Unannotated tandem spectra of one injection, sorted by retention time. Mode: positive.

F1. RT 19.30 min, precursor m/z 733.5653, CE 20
101.9242=136
136.1176=310
161.1278=109
184.0746=261
283.0179=299
295.1480=190
317.2003=402
364.2104=196
365.2213=1000
366.2281=701
437.2887=114
503.3042=152
563.3105=239
582.7129=109
589.4229=125
731.5516=245
731.5928=223
733.5566=973

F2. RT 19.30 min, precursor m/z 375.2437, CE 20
42.0325=19
46.0688=26
55.0539=17
80.0473=23
249.1026=13
375.2441=1000

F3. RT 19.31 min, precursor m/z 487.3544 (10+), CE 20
43.0536=70
46.0645=1000
60.0437=135
75.0230=83
81.0688=71
158.1350=129
165.0897=60
176.1424=83
185.1129=73
195.1197=50
424.3911=688
425.3924=283
426.3926=73
442.3989=381
443.4041=98
487.3531=517
489.3090=84
489.3281=63

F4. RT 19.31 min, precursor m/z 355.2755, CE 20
44.9974=40
49.0236=40
58.0644=40
73.0837=152
100.0766=45
145.9171=40
184.1983=40
212.9957=40
229.1219=40
232.1007=40
245.0738=152
280.7860=40
296.6940=40
308.2783=40
322.7670=40
338.3310=45
341.1962=40
355.2760=1000

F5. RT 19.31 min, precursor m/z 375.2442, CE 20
281.0734=15
375.2441=1000

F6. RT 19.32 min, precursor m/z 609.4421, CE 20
59.0496=49
89.9086=22
93.9028=22
134.0592=104
309.2702=104
313.8222=22
328.2768=68
337.1325=97
341.2024=44
341.2637=87
399.3001=68
437.2987=97
474.2783=39
607.3550=49
607.4067=90
607.4641=75
607.4827=58
609.4407=1000

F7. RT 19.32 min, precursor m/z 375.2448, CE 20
57.0708=33
59.9888=16
89.0582=34
191.0681=10
375.2441=1000

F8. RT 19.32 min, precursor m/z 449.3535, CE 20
45.0253=23
46.0673=87
163.1952=16
175.0651=16
264.0378=16
269.1033=16
269.8435=75
277.1366=57
278.7591=16
283.7196=16
303.2051=16
317.3795=16
329.2914=16
335.0002=16
337.2330=140
367.1082=16
428.8107=16
449.3522=1000

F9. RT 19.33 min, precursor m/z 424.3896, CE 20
67.0530=154
83.0838=147
85.0522=23
133.0833=116
139.0154=127
155.0669=68
159.0042=111
188.8865=23
198.1255=23
266.2801=73
267.2912=23
323.2895=30
356.1929=23
383.0641=61
408.8436=23
424.3901=1000

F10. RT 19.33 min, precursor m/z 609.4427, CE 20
93.0671=299
130.1285=46
150.0085=263
198.9050=46
223.0438=46
229.8362=46
231.8804=46
238.1837=46
242.2273=46
310.3094=263
341.2027=170
472.3300=180
549.4276=150
607.3603=134
607.4172=371
607.4641=93
607.5111=273
609.4396=1000

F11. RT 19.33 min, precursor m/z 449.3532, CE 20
46.0641=105
59.0060=14
129.0121=14
163.9350=14
195.0121=68
214.7610=14
242.1686=14
261.0632=14
290.7465=14
318.9045=14
329.2771=14
376.4604=14
385.3785=51
386.3563=14
397.7085=14
404.3156=50
449.3538=1000

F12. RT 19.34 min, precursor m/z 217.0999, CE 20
50.5026=196
62.4014=196
72.4173=196
72.6971=196
74.9305=196
82.7459=196
108.1940=196
123.2404=196
131.5127=196
133.7536=196
134.6439=196
136.3564=196
142.2008=196
170.2942=196
192.7686=217
199.4018=196
217.1023=1000

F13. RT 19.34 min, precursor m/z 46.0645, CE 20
45.5399=1000

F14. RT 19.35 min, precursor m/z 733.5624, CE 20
46.0631=148
184.0720=108
207.2072=157
209.0735=148
291.1889=170
364.2087=89
365.2236=1000
366.2253=170
367.2383=148
369.3455=105
390.2647=77
579.4320=96
731.5026=40
731.5571=133
731.5835=56
733.5608=809

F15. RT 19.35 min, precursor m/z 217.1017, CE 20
56.9631=1000
59.8918=1000
85.8891=1000
148.8939=1000
149.0838=1000

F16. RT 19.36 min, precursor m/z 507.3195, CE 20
45.0324=171
96.0241=30
103.8954=30
112.8468=30
126.0339=30
205.2095=30
206.7706=30
236.1795=30
263.7212=30
279.1534=107
284.2910=128
288.2648=30
300.8669=30
304.2871=30
333.1963=124
393.2569=74
421.2185=111
507.3220=1000

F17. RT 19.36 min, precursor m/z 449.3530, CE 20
40.9121=18
69.0794=18
81.0194=18
99.9980=18
131.0427=18
136.0205=85
168.9637=18
173.1179=85
188.1097=18
209.8329=18
211.1646=18
217.2002=18
221.1886=18
337.2310=53
362.1508=59
392.3240=55
433.2525=47
449.3547=1000

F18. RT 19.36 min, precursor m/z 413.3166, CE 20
45.0367=147
57.0719=141
59.9903=115
142.9370=1000
160.9478=101
171.1173=101
227.1236=158
239.9644=95
301.1348=106
302.1408=147
320.2558=80
413.3185=721

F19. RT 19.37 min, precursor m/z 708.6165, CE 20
46.0645=1000
109.1082=217
159.1153=102
161.1296=112
246.2266=93
295.2226=220
296.2238=83
336.2145=125
337.2163=61
341.2021=89
369.3446=607
369.3846=89
423.2538=109
454.1981=150
663.5266=125
674.5208=77
706.5663=348
706.6189=83

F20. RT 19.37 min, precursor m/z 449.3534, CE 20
42.0377=15
63.9605=15
78.0701=15
81.9230=15
102.9268=15
116.9065=15
133.9718=15
193.8787=15
194.0058=37
196.0031=71
259.9166=15
327.1079=86
337.2310=69
377.1867=47
381.2894=25
387.3149=62
388.3201=35
449.3536=1000

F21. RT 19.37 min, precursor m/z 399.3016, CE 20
46.0657=214
65.9849=36
158.0877=32
237.2096=32
241.8019=32
260.9363=32
271.1470=132
297.2735=128
309.8062=32
316.2353=32
320.1232=78
320.9060=32
321.3086=103
324.2483=32
338.3366=199
355.2301=125
381.3121=100
399.3037=1000

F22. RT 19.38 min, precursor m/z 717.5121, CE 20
40.9603=232
59.0591=512
173.1280=207
233.2230=265
264.1241=298
279.0897=240
333.1933=273
349.1942=802
349.2273=1000
350.1965=347
350.2343=298
351.2116=537
353.7137=165
669.3994=306
715.4196=182
715.5035=190
715.5280=265
715.5590=347

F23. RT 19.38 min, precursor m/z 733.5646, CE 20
184.0704=68
195.0952=110
333.2046=68
364.0908=152
364.2252=92
365.2225=1000
366.1879=92
366.2290=184
367.2342=160
369.3456=94
407.2692=123
464.5160=63
474.3132=89
513.4008=110
588.4632=87
601.5101=60
731.5010=60
733.5632=932

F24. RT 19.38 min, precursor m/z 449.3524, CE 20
56.8967=11
70.9813=11
72.0782=59
149.0194=108
173.0248=11
176.7996=11
190.8356=11
194.0077=56
195.1167=33
210.9226=11
212.1044=11
217.2141=11
283.1744=79
337.2276=68
364.3039=21
375.2442=44
388.9309=13
449.3524=1000

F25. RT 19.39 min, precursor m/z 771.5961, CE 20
119.0831=212
184.0703=317
185.0742=365
195.0994=270
335.2097=143
338.3367=212
405.1808=233
417.0259=185
422.3356=148
487.3263=153
490.3485=153
515.3618=349
561.3430=254
599.4950=153
703.5516=519
740.1299=201
769.5752=370
771.5980=1000

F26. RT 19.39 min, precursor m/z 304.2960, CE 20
40.9605=207
58.0644=853
91.0510=234
110.9845=49
190.8704=49
193.2162=49
212.2325=707
213.2361=196
253.1951=49
270.0378=114
294.2517=49
302.3163=49
302.7674=49
304.2934=1000

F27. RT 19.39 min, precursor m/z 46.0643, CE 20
42.0835=1000
42.4043=1000
42.8980=1000

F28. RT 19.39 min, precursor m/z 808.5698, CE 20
81.0676=312
146.9786=682
184.0703=915
187.0802=199
370.3489=210
465.2346=301
493.3779=227
565.4586=210
625.5105=381
626.5099=199
649.5052=250
650.5715=222
652.5920=188
685.5365=193
704.5398=295
780.5276=290
806.5527=938
808.5728=1000

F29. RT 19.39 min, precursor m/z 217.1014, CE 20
82.9204=250
90.9534=250
131.1065=306
160.1814=250
167.1462=250
171.1921=1000
186.8636=250

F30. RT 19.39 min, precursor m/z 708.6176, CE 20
46.0642=1000
147.1139=65
148.1165=95
149.1279=102
161.1243=69
233.2232=51
295.2192=132
303.0987=58
314.2787=67
341.2074=70
369.2526=60
369.3459=500
455.2091=70
549.3683=53
665.0377=67
706.4677=67
706.5656=217
708.6175=53

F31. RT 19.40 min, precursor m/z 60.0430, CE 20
69.4640=900
73.6516=900
73.7799=900
89.1443=900
91.1438=1000
103.1885=900
108.1025=900
114.6892=900
125.6953=900
135.3909=900
136.6796=900
152.5368=900
189.4399=900
208.6393=900
218.1835=900
222.4433=900
277.2496=900
305.2255=900

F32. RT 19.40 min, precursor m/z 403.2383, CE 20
40.9633=108
56.9726=21
59.9843=23
69.0717=110
74.0325=21
75.9379=21
111.9403=21
132.1046=21
148.0359=21
151.1269=21
161.9327=21
183.1290=21
192.0840=26
247.3026=21
360.3224=94
362.9070=80
390.2214=92
403.2382=1000

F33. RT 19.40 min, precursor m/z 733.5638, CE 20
72.0858=151
81.0685=104
184.0720=90
319.2212=87
365.2249=1000
366.2238=114
464.4133=144
480.2733=164
524.4704=171
563.4388=104
731.4667=87
731.5472=141
731.5887=64
732.0319=124
733.5605=823

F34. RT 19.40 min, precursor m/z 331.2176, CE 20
46.0634=203
94.9215=52
132.9006=52
150.9415=52
192.0143=52
194.1414=52
222.8654=52
240.2597=215
273.2444=52
307.2691=52
331.2175=1000

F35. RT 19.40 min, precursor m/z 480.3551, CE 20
40.9603=564
75.9489=164
89.0580=1000
111.1071=164
120.0095=164
165.0844=618
178.2110=164
219.0387=164
265.0398=819
283.1744=709
298.1391=727
299.1895=636
372.0636=164
418.0896=345
461.2119=164

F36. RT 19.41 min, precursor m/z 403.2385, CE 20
53.0276=27
59.0313=27
94.9000=30
161.1018=27
164.9508=27
202.9844=27
213.8775=27
235.2770=27
273.8475=27
275.2643=27
283.2615=134
327.8441=27
358.3794=30
376.4359=27
403.2402=1000

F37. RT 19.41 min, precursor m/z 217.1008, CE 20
51.1593=900
52.6175=900
52.8640=900
53.2418=900
66.8585=900
69.2546=900
83.2959=900
87.0115=900
98.6041=900
111.5150=900
111.5731=900
126.2739=900
150.6597=900
166.3303=900
171.7042=900
182.6529=900
193.9312=900
217.0995=1000

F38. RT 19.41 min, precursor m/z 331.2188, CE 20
57.0744=750
69.0758=423
91.0537=615
105.0779=173
162.1308=173
186.7841=173
271.1938=712
275.0974=173
276.2121=1000
276.2325=288
312.9152=173
317.0435=173

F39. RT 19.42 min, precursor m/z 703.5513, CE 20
61.0457=27
161.1313=30
163.1449=33
333.1983=532
334.2012=130
335.2137=616
336.2180=96
701.5352=537
701.5777=39
703.5500=1000

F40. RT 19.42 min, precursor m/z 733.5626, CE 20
46.0652=126
139.0709=176
184.0702=97
207.2028=167
215.1763=106
271.2376=120
287.2647=150
343.2222=91
365.2228=654
365.2703=123
366.2257=290
367.1649=94
367.2293=120
465.3460=103
665.3300=120
731.5297=129
731.5560=132
733.5605=1000

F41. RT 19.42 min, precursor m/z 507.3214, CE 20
52.9997=225
98.1177=65
125.8786=65
129.9600=65
130.0760=239
158.1668=65
158.8118=65
171.0605=181
174.1225=515
179.0849=65
223.2457=65
243.1137=225
243.1252=333
265.2158=246
294.2463=65
366.8614=65
451.9904=159
507.3232=1000

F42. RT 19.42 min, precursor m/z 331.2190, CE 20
58.0666=350
91.0511=1000
113.8407=112
157.0578=112
176.8560=112
178.8956=112
220.0820=112
242.8834=112
312.3228=413
315.7910=112
331.2163=938

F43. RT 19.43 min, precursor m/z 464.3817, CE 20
142.0546=10
156.0744=7
162.1253=10
236.8995=5
283.1831=5
306.1544=9
340.0495=10
384.0635=9
421.3510=9
436.2827=8
464.3818=1000

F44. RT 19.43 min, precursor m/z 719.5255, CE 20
40.9606=405
43.9357=43
59.0592=448
110.8918=43
134.0773=43
278.2036=171
349.1913=148
349.2275=148
350.2352=248
351.2083=1000
351.2387=229
353.1709=143
353.2212=186
363.1495=114
717.5118=647
717.5275=705
717.5660=967
717.6274=95

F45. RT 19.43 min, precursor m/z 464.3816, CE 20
46.0706=13
89.0581=19
168.0166=10
222.1546=6
360.3191=8
366.3705=8
375.6559=10
391.2774=8
427.3088=11
461.9415=11
464.3810=1000

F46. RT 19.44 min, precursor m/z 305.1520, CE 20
41.2587=27
42.8898=27
46.0656=133
47.9631=27
54.0869=27
55.4302=27
57.0689=207
58.0646=339
62.0582=233
79.6838=27
81.2997=27
81.6161=27
129.9853=130
212.2370=100
254.6853=27
305.1504=1000

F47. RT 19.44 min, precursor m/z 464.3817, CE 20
111.0390=18
171.1342=11
210.1289=9
249.1425=7
287.7263=8
302.6856=6
381.8318=8
462.2348=6
464.3819=1000

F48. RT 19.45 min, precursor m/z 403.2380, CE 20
62.9589=27
72.0980=27
128.0285=27
196.2363=27
283.2598=125
362.9070=101
375.3877=27
384.3631=27
401.2804=83
403.2388=1000

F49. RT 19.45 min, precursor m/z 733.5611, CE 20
57.0676=63
74.0961=236
184.0703=364
311.1410=88
326.2007=118
365.2241=815
365.2700=42
366.2260=200
475.2959=72
511.4778=53
577.3267=76
634.9265=42
731.4529=82
733.5587=1000

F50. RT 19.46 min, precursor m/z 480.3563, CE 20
40.9606=414
46.0642=1000
66.9948=91
141.0934=91
164.9200=283
184.0149=91
207.1343=384
235.1611=475
325.1636=303
363.0067=293
395.4043=212
403.0691=657
413.1331=455
413.1565=152
418.2815=202
419.2703=182
421.0772=232
480.3532=323

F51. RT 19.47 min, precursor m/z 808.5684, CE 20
146.9861=218
184.0695=635
265.2517=256
281.8331=365
333.2126=289
369.3458=218
370.3498=481
603.5311=282
604.5225=327
623.4893=186
624.4910=224
625.5040=378
649.5245=295
653.5901=192
661.5377=218
778.5822=173
806.5592=526
808.5703=1000

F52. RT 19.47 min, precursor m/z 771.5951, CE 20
46.0643=173
57.0676=182
90.9754=187
147.1145=289
184.0683=231
195.0005=182
195.0961=453
273.2527=178
335.2368=160
470.5199=160
489.3442=182
514.3441=187
515.3624=298
516.3712=160
701.5343=258
703.5522=240
769.5798=164
771.5991=1000

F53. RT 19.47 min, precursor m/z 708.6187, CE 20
46.0651=1000
81.0691=146
111.1042=135
147.1101=212
161.1296=190
191.0639=146
203.1765=201
245.2228=139
295.2210=458
341.2021=165
369.3438=491
370.3482=220
371.3520=154
425.1669=125
439.1972=231
495.3205=187
706.5621=168
708.6160=439

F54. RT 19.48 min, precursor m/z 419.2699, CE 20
60.0562=49
102.9364=9
112.0482=46
147.0698=20
199.0929=35
243.2117=9
251.8015=9
358.2240=24
378.3167=9
380.9229=29
386.0042=9
389.1664=44
404.2359=9
419.2700=1000

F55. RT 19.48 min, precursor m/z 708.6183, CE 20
46.0644=1000
149.1296=110
203.1770=99
238.0430=127
259.2376=102
271.1595=116
277.2123=110
295.2228=195
337.2143=108
341.2016=102
342.2064=244
369.3428=844
370.3475=281
440.2013=119
496.2629=110
706.5182=176
706.5659=266
708.6166=227

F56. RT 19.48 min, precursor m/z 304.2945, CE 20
43.0174=277
58.0627=541
65.0689=61
69.9679=61
100.9938=61
115.9127=61
141.9348=61
211.7497=61
213.2369=270
231.9020=61
236.1263=61
244.1588=61
266.3055=250
282.2945=61
304.2912=1000

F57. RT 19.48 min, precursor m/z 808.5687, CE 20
86.0986=189
146.9773=211
184.0701=396
465.2318=189
506.3600=193
575.5034=223
599.4888=249
601.5087=275
603.5240=253
605.5404=151
625.5087=196
626.5697=170
653.5889=174
664.3485=223
798.5575=189
806.3627=158
806.5485=524
808.5707=1000

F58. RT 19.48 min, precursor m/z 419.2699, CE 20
62.0589=38
116.9575=7
137.1670=7
151.0497=7
155.9253=7
162.0911=23
203.9057=7
218.7852=7
250.1157=25
285.2677=22
291.1546=22
293.1334=21
335.2735=7
351.8163=7
360.3159=47
368.7936=7
372.2758=7
419.2695=1000

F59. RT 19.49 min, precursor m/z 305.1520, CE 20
44.2572=39
45.3989=39
47.0714=39
53.8629=39
58.0632=361
58.2226=39
65.0377=322
70.0705=39
86.4465=39
89.4651=39
100.3347=39
118.1281=39
122.7802=39
133.7863=39
149.5832=39
212.2509=209
231.0765=156
305.1544=1000

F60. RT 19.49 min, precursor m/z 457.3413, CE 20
46.0641=216
55.9522=35
71.9046=35
130.8538=35
146.1602=35
150.0006=35
207.9293=35
209.1120=149
240.1185=35
278.8641=35
289.7183=35
292.2326=86
304.0103=35
304.1309=35
307.7983=35
379.0324=39
416.1509=118
457.3423=1000

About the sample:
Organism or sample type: Homo sapiens
Mass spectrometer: Bruker TIMS tof MS
Preparation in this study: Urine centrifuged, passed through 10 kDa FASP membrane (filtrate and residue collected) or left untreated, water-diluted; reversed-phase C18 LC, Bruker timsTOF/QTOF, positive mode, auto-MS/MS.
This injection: material: urine; extract: untreated raw urine; sample source: Urine; chromatography: Reversed phase; Bruker Intensity Solo 1.8 C18-2 (2.1 × 100 mm 1.8 μm 90 Å); factor: Metabolite peak Area
Dataset: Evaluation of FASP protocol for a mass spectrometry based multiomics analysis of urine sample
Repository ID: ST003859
